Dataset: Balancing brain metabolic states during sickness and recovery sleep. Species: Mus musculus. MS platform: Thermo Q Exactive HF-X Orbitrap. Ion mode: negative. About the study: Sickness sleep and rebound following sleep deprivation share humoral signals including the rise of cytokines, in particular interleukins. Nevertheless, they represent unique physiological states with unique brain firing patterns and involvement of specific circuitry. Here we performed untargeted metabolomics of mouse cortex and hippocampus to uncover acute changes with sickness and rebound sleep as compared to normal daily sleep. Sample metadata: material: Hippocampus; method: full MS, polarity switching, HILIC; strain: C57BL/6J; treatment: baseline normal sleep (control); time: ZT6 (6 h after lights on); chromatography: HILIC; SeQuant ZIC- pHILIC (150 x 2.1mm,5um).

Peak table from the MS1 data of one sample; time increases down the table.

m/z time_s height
320.986 562 4.8e5
451.085 562 4.5e5
131.048 562 3.5e5
119.035 562 3.2e5
137.040 563 3.8e6
174.027 563 2.9e6
174.047 563 2.5e6
174.711 563 1.6e6
173.374 563 1.5e6
174.052 563 1.5e6
411.078 563 7.2e5
108.042 563 7.0e5
572.161 563 6.8e5
133.027 563 5.1e5
206.958 563 3.6e5
219.175 564 4.0e6
225.099 564 4.0e6
74.025 564 2.2e6
273.038 564 1.8e6
371.070 564 1.5e6
205.960 564 7.7e5
122.032 564 4.6e5
166.029 564 3.8e5
307.114 564 3.5e5
207.955 565 3.9e5
80.974 566 4.9e6
84.009 566 1.9e6
156.946 566 1.5e6
386.061 566 8.2e5
368.036 566 4.6e5
329.060 566 3.7e5
174.956 567 4.8e6
129.092 567 2.7e6
382.099 567 4.6e5
346.054 568 4.9e6
143.107 568 3.7e6
117.019 568 1.5e6
273.966 568 1.0e6
123.946 568 6.1e5
172.957 568 4.4e5
